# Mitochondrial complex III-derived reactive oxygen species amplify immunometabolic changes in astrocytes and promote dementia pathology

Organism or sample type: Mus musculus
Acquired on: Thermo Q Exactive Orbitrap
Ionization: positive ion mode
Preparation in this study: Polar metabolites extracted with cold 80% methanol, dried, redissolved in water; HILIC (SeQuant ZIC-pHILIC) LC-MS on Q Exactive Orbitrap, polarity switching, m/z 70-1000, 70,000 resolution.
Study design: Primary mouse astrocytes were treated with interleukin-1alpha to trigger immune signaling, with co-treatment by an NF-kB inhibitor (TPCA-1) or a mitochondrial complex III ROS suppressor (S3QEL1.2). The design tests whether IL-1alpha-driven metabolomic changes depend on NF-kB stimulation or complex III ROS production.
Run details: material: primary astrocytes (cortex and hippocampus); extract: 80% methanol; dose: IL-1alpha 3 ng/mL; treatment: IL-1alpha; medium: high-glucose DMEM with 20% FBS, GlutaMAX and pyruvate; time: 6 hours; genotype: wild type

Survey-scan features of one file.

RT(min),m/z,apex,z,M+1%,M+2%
12.09,136.048,5.6e4,-,-,-
12.09,492.034,4.7e4,-,-,-
12.09,134.027,4.1e4,-,-,-
12.09,169.097,3.2e4,-,-,-
12.09,375.031,2.9e4,-,-,-
12.11,216.014,2.9e5,-,-,-
12.11,445.060,2.6e5,-,-,-
12.11,634.114,1.8e5,-,-,-
12.11,519.126,1.6e5,-,-,-
12.11,395.109,1.0e5,-,-,-
12.11,275.038,9.8e4,-,-,-
12.11,325.101,7.8e4,-,-,-
12.11,195.016,7.8e4,-,-,-
12.11,656.095,6.2e4,-,-,-
12.11,184.082,5.7e4,-,-,-
12.11,483.045,4.7e4,-,-,-
12.11,255.064,4.0e4,-,-,-
12.11,270.148,3.7e4,-,-,-
12.11,263.054,3.7e4,-,-,-
12.11,224.128,3.1e4,-,-,-
12.13,290.020,2.0e5,-,-,-
12.13,213.040,2.0e5,-,-,-
12.13,639.071,1.8e5,1,21,-
12.13,316.065,1.3e5,-,-,-
12.13,826.189,7.9e4,-,-,-
12.13,249.999,5.6e4,-,-,-
12.13,535.094,4.5e4,-,-,-
12.13,382.133,3.6e4,-,-,-
12.13,207.124,3.5e4,-,-,-
12.13,811.602,3.1e4,-,-,-
12.15,491.032,1.5e5,-,-,-
12.15,510.026,1.4e5,1,21,-
12.15,315.079,1.2e5,-,-,-
12.15,237.996,8.1e4,-,-,-
12.15,262.139,4.6e4,-,-,-
12.15,270.096,4.3e4,-,-,-
12.15,263.050,3.7e4,-,-,-
12.15,280.102,3.6e4,-,-,-
12.15,340.123,3.0e4,-,-,-
12.17,450.018,1.3e5,-,-,-
12.17,112.050,1.2e5,-,-,-
12.17,186.034,9.5e4,-,-,-
12.17,207.081,9.2e4,-,-,-
12.17,285.069,7.1e4,-,-,-
12.17,304.161,6.5e4,-,-,-
12.17,188.091,5.0e4,-,-,-
12.17,202.107,4.5e4,-,-,-
12.17,319.150,3.8e4,-,-,-
12.17,960.141,3.8e4,-,-,-
12.17,228.232,3.7e4,-,-,-
12.17,316.015,3.3e4,-,-,-
12.17,325.043,3.3e4,-,-,-
12.17,661.052,3.3e4,-,-,-
12.17,264.047,3.2e4,-,-,-
12.19,819.123,2.8e5,1,27,-
12.19,841.104,1.1e5,-,-,-
12.19,263.087,1.1e5,-,-,-
12.19,314.084,9.3e4,-,-,-
12.19,637.136,7.9e4,-,-,-
12.19,616.044,7.5e4,-,-,-
12.19,224.087,6.4e4,-,-,-
12.19,206.027,6.1e4,-,-,-
12.19,762.594,4.9e4,-,-,-
12.19,227.060,4.9e4,-,-,-
12.19,787.667,4.0e4,-,-,-
12.19,202.056,4.0e4,-,-,-
12.19,404.022,3.8e4,-,-,-
12.19,290.134,3.3e4,-,-,-
12.21,247.140,3.5e5,1,9,-
12.21,263.123,3.4e5,-,-,-
12.21,183.061,3.1e5,-,-,-
12.21,306.118,2.0e5,1,17,-
12.21,291.155,2.0e5,-,-,-
12.21,813.682,9.7e4,1,60,-
12.21,271.035,6.8e4,-,-,-
12.21,118.090,6.1e4,-,-,-
12.21,308.109,5.4e4,-,-,-
12.21,117.102,4.4e4,-,-,-
12.21,137.082,4.3e4,-,-,-
12.21,99.075,4.0e4,-,-,-
12.21,346.040,3.7e4,-,-,-
12.21,178.108,3.4e4,-,-,-
12.21,759.636,3.3e4,-,-,-
12.21,307.083,3.3e4,-,-,-
12.21,119.083,3.2e4,-,-,-
12.23,422.035,3.6e5,1,12,-
12.23,749.106,1.4e5,1,26,-
12.23,652.052,9.7e4,-,-,-
12.23,771.087,4.5e4,-,-,-
12.23,786.599,4.5e4,-,-,-
12.23,385.127,4.5e4,-,-,-
12.23,306.075,4.5e4,-,-,-
12.23,204.123,4.0e4,-,-,-
12.23,138.091,3.6e4,-,-,-
12.25,381.150,1.3e5,-,-,-
12.25,411.160,1.1e5,-,-,-
12.25,296.097,1.0e5,-,-,-
12.25,262.092,6.8e4,-,-,-
12.25,415.122,5.0e4,-,-,-
12.25,255.097,4.0e4,-,-,-
12.27,338.076,3.0e5,-,-,-
12.27,405.009,2.7e5,-,-,-
12.27,203.048,1.2e5,-,-,-
12.27,206.066,8.4e4,-,-,-
12.27,351.040,5.8e4,-,-,-
12.27,278.087,5.5e4,-,-,-
12.27,102.066,3.0e4,-,-,-
12.29,171.005,2.8e5,-,-,-
12.29,221.076,2.2e5,-,-,-
12.29,127.039,1.8e5,-,-,-
12.29,349.054,1.6e5,-,-,-
12.29,137.046,1.5e5,-,-,-
12.29,248.087,1.1e5,-,-,-
12.29,645.959,9.6e4,-,-,-
12.29,188.032,9.1e4,-,-,-
12.29,241.048,8.3e4,-,-,-
12.29,262.038,8.3e4,-,-,-
12.29,184.048,7.8e4,-,-,-
12.29,457.926,7.8e4,-,-,-
12.29,499.115,7.3e4,-,-,-
12.29,156.065,5.9e4,-,-,-
12.29,379.936,5.9e4,-,-,-
12.29,153.050,5.9e4,-,-,-
12.29,247.047,5.8e4,-,-,-
12.29,160.060,5.6e4,-,-,-
12.29,172.152,4.9e4,-,-,-
12.29,210.133,4.8e4,-,-,-
12.29,150.055,4.0e4,-,-,-
12.29,176.055,4.0e4,-,-,-
12.29,136.112,3.9e4,-,-,-
12.29,233.042,3.8e4,-,-,-
12.29,136.021,3.1e4,-,-,-
12.31,203.006,3.5e5,1,13,-
12.31,459.902,2.6e5,-,-,-
12.31,231.026,2.2e5,-,-,-
12.31,222.001,1.6e5,-,-,-
12.31,244.033,1.6e5,-,-,-
12.31,389.131,1.2e5,-,-,-
12.31,194.032,1.1e5,-,-,-
12.31,140.070,1.1e5,-,-,-
12.31,182.081,9.6e4,-,-,-
12.31,304.079,9.4e4,-,-,-
12.31,264.039,8.6e4,-,-,-
12.31,248.052,6.9e4,-,-,-
12.31,97.028,6.1e4,-,-,-
12.31,108.044,5.1e4,-,-,-
12.31,285.121,4.9e4,-,-,-
12.31,155.118,4.3e4,-,-,-
12.31,125.090,4.2e4,-,-,-
12.31,156.042,3.3e4,-,-,-
12.33,146.980,3.8e5,-,-,-
12.33,348.070,1.3e5,-,-,-
12.33,137.065,6.8e4,-,-,-
12.35,192.022,6.3e4,-,-,-
12.35,181.014,4.6e4,-,-,-
12.35,444.031,3.8e4,-,-,-
12.37,507.917,2.0e5,-,-,-
12.37,213.987,1.9e5,-,-,-
12.37,605.894,1.4e5,-,-,-
12.37,341.003,1.3e5,-,-,-
12.37,322.992,1.1e5,-,-,-
12.37,512.860,9.6e4,-,-,-
12.37,703.871,9.2e4,-,-,-
12.37,265.025,8.2e4,-,-,-
12.37,187.000,7.5e4,-,-,-
12.37,181.037,7.3e4,-,-,-
12.37,899.824,6.9e4,-,-,-
12.37,218.929,5.2e4,-,-,-
12.37,997.799,4.0e4,-,-,-
12.37,246.030,4.0e4,-,-,-
12.37,152.056,3.4e4,-,-,-
12.39,447.067,3.5e5,-,-,-
12.39,392.914,2.6e5,-,-,-
12.39,399.904,2.4e5,-,-,-
12.39,409.941,2.1e5,-,-,-
12.39,316.906,1.8e5,1,17,17
12.39,418.864,1.3e5,-,-,-
12.39,588.868,1.1e5,-,-,-
12.39,266.966,1.1e5,-,-,-
12.39,801.847,8.4e4,-,-,-
12.39,334.917,4.9e4,-,-,-
12.39,222.957,3.6e4,-,-,-
12.39,238.070,3.1e4,-,-,-
12.41,294.937,3.0e5,-,-,-
12.41,311.964,2.3e5,-,-,-
12.41,514.837,1.3e5,-,-,-
12.41,487.116,8.6e4,-,-,-
12.41,277.967,5.0e4,-,-,-
12.41,619.803,4.3e4,-,-,-
12.41,319.978,4.2e4,-,-,-
12.41,252.053,4.1e4,-,-,-
12.43,193.032,1.3e5,-,-,-
12.43,490.891,1.3e5,-,-,-
12.43,493.853,6.8e4,-,-,-
12.43,854.680,3.9e4,-,-,-
12.43,169.097,3.2e4,-,-,-
12.45,353.920,3.8e5,-,-,-
12.45,556.793,1.8e5,-,-,-
12.45,233.059,1.7e5,-,-,-
12.45,150.040,1.3e5,-,-,-
12.45,302.980,1.2e5,-,-,-
12.45,100.021,1.1e5,-,-,-
12.45,636.758,1.1e5,-,-,-
12.45,531.863,1.0e5,-,-,-
12.45,259.956,8.7e4,-,-,-
12.45,264.029,8.3e4,-,-,-
12.45,536.806,7.7e4,-,-,-
12.45,318.883,6.1e4,-,-,-
12.45,686.844,5.1e4,-,-,-
12.45,784.820,4.1e4,-,-,-
12.45,170.011,4.0e4,-,-,-
12.45,498.877,3.6e4,-,-,-
12.45,610.837,3.4e4,-,-,-
12.45,574.819,3.3e4,-,-,-
12.47,191.066,3.7e5,-,-,-
12.47,653.785,2.6e5,-,-,-
12.47,395.876,1.3e5,-,-,-
12.47,396.860,8.4e4,-,-,-
12.47,337.893,7.7e4,-,-,-
12.47,338.890,4.9e4,-,-,-
12.47,161.992,3.7e4,-,-,-
12.47,774.715,3.1e4,-,-,-
12.47,713.751,3.0e4,-,-,-
12.47,164.070,3.0e4,-,-,-
12.49,110.060,1.8e5,-,-,-
12.49,634.782,1.5e5,-,-,-
12.49,205.154,3.5e4,-,-,-
12.49,302.923,3.3e4,-,-,-
12.49,140.082,2.9e4,-,-,-
12.49,230.042,2.9e4,-,-,-
12.51,213.015,7.1e4,-,-,-
12.51,178.122,4.3e4,-,-,-
12.51,616.759,3.4e4,-,-,-
12.55,155.010,3.7e5,-,-,-
12.55,573.819,2.4e5,-,-,-
12.55,476.826,1.5e5,-,-,-
12.55,637.826,8.7e4,-,-,-
12.55,196.037,8.5e4,-,-,-
12.55,417.926,7.6e4,-,-,-
12.55,205.118,5.4e4,-,-,-
12.55,205.004,5.0e4,-,-,-
12.55,320.934,4.9e4,-,-,-
12.55,558.787,3.8e4,-,-,-
12.55,138.066,3.4e4,-,-,-
12.55,440.845,2.9e4,-,-,-
12.57,620.799,1.7e5,-,-,-
12.57,658.740,1.6e5,-,-,-
12.57,242.642,1.2e5,2,28,-
12.57,256.927,7.6e4,-,-,-
12.57,200.031,6.7e4,-,-,-
12.57,221.017,6.5e4,-,-,-
12.57,172.096,4.9e4,-,-,-
12.57,794.702,4.2e4,-,-,-
12.57,680.722,2.9e4,-,-,-
12.59,306.129,1.1e5,-,-,-
12.59,172.037,7.7e4,-,-,-
12.59,154.049,4.7e4,-,-,-
12.59,140.034,4.6e4,-,-,-
12.59,811.729,4.3e4,-,-,-
12.59,145.985,4.2e4,-,-,-
12.59,308.109,4.0e4,-,-,-
12.59,152.082,3.6e4,-,-,-
12.61,190.071,2.0e5,-,-,-
12.61,249.108,1.7e5,-,-,-
12.61,308.072,4.1e4,-,-,-
12.61,128.143,3.3e4,-,-,-
12.63,260.053,3.0e5,-,-,-
12.63,145.049,1.8e5,-,-,-
12.63,422.882,6.2e4,-,-,-
12.63,284.052,5.3e4,-,-,-
12.63,224.031,5.0e4,-,-,-
12.63,480.936,4.5e4,-,-,-
12.63,284.087,3.4e4,-,-,-
12.63,157.061,3.1e4,-,-,-
12.65,207.005,6.7e4,-,-,-
12.65,642.780,5.5e4,-,-,-
12.65,629.840,4.6e4,-,-,-
12.65,382.959,4.4e4,-,-,-
12.65,307.083,3.6e4,-,-,-
12.65,440.838,3.2e4,-,-,-
12.68,278.063,1.5e5,-,-,-
12.68,109.028,8.3e4,-,-,-
12.68,323.078,6.6e4,-,-,-
12.68,414.894,5.7e4,-,-,-
12.68,225.015,4.9e4,-,-,-
12.68,263.052,4.7e4,-,-,-
12.70,454.815,7.7e4,-,-,-
12.70,441.110,6.4e4,-,-,-
12.70,520.846,5.7e4,-,-,-
12.70,185.165,4.0e4,-,-,-
12.72,175.144,2.4e5,-,-,-
12.72,218.943,6.8e4,-,-,-
12.74,478.959,4.0e4,-,-,-
12.76,283.018,2.2e5,-,-,-
12.76,562.154,1.3e5,1,21,-
12.76,313.111,1.1e5,-,-,-
12.76,305.134,4.2e4,-,-,-
12.76,292.126,3.3e4,-,-,-
12.76,99.074,3.1e4,-,-,-
12.78,993.906,8.9e4,-,-,-
12.78,306.118,5.0e4,-,-,-
12.78,993.104,4.4e4,-,-,-
12.78,706.981,4.3e4,-,-,-
12.78,291.147,3.0e4,-,-,-
12.80,578.774,9.8e4,-,-,-
12.80,654.767,8.6e4,-,-,-
12.80,262.139,5.2e4,-,-,-
12.80,539.836,4.2e4,-,-,-
12.80,139.988,4.0e4,-,-,-
12.82,261.036,3.5e5,1,7,-
12.82,540.833,1.4e5,-,-,-
12.82,145.097,6.6e4,-,-,-
12.82,290.145,5.5e4,-,-,-
12.82,118.082,5.4e4,-,-,-
12.82,557.859,5.3e4,-,-,-
12.82,397.145,2.9e4,-,-,-
12.84,367.134,9.3e4,-,-,-
12.84,176.091,3.7e4,-,-,-
12.86,993.505,1.5e5,-,-,-
12.86,993.705,1.1e5,-,-,-
12.86,656.764,8.4e4,1,20,-
12.86,994.106,6.4e4,-,-,-
12.86,219.005,6.3e4,-,-,-
12.86,290.063,3.9e4,-,-,-
12.86,452.839,3.6e4,-,-,-
12.86,164.008,3.1e4,-,-,-
12.86,174.076,3.1e4,-,-,-
12.88,460.823,2.3e5,-,-,-
12.88,183.974,1.2e5,-,-,-
12.88,993.305,9.1e4,-,-,-
12.88,265.056,6.5e4,-,-,-
12.88,250.037,3.3e4,-,-,-
12.90,210.100,7.4e4,-,-,-
12.90,237.015,6.1e4,-,-,-
12.90,498.808,5.8e4,-,-,-
12.90,176.139,5.4e4,-,-,-
12.90,159.076,4.5e4,-,-,-
12.90,676.751,4.4e4,-,-,-
12.90,194.138,3.2e4,-,-,-
12.92,273.036,3.2e5,-,-,-
12.92,554.816,8.1e4,-,-,-
12.92,338.901,6.9e4,-,-,-
12.92,118.082,5.6e4,-,-,-
12.92,437.133,5.3e4,-,-,-
12.92,536.821,4.7e4,-,-,-
12.92,308.076,4.0e4,-,-,-
12.92,482.805,3.8e4,-,-,-
12.92,305.097,3.6e4,-,-,-
12.94,142.948,3.8e5,-,-,-
12.94,436.865,3.8e5,1,14,7
12.94,358.875,2.2e5,-,-,-
12.94,240.924,1.9e5,-,-,-
12.94,313.029,1.3e5,-,-,-
12.94,291.047,1.2e5,-,-,-
12.94,456.839,1.0e5,-,-,-
12.94,262.906,9.2e4,-,-,-
12.94,380.111,8.4e4,-,-,-
12.94,268.048,8.2e4,-,-,-
12.94,458.848,6.4e4,-,-,-
12.94,534.828,4.7e4,-,-,-
12.94,394.091,3.7e4,-,-,-
12.94,410.122,3.7e4,-,-,-
12.94,477.879,3.7e4,-,-,-
12.94,438.853,3.4e4,-,-,-
12.94,680.765,2.9e4,-,-,-
12.96,330.072,1.2e5,-,-,-
12.96,427.094,1.0e5,-,-,-
12.96,158.922,5.9e4,-,-,-
12.96,562.816,5.1e4,-,-,-
12.96,460.866,3.3e4,-,-,-
12.96,89.107,3.1e4,-,-,-
12.96,558.803,3.0e4,-,-,-
12.96,423.925,2.9e4,-,-,-
12.98,379.915,1.6e5,1,16,-
12.98,416.871,1.1e5,-,-,-
12.98,292.102,6.6e4,-,-,-
12.98,403.939,4.1e4,-,-,-
13.01,88.039,1.1e5,-,-,-
13.01,380.857,6.2e4,-,-,-
13.01,503.891,6.0e4,-,-,-
13.01,234.077,4.8e4,-,-,-
13.01,525.873,3.7e4,-,-,-
13.01,476.798,3.6e4,-,-,-
13.01,501.915,3.4e4,-,-,-
13.01,102.066,3.2e4,-,-,-
13.01,576.798,3.0e4,-,-,-
13.03,207.998,2.5e5,-,-,-
13.03,213.159,2.9e4,-,-,-
13.05,419.176,6.5e4,-,-,-
13.05,220.009,3.9e4,-,-,-
13.07,198.027,3.5e5,-,-,-
13.07,323.090,3.3e4,-,-,-
13.07,206.102,2.9e4,-,-,-
13.09,296.001,8.4e4,-,-,-
13.09,943.860,6.4e4,-,-,-
13.09,272.052,3.4e4,-,-,-
13.11,921.878,7.1e4,-,-,-
13.11,348.139,7.0e4,-,-,-
13.11,258.045,4.8e4,-,-,-
13.11,408.106,4.6e4,-,-,-
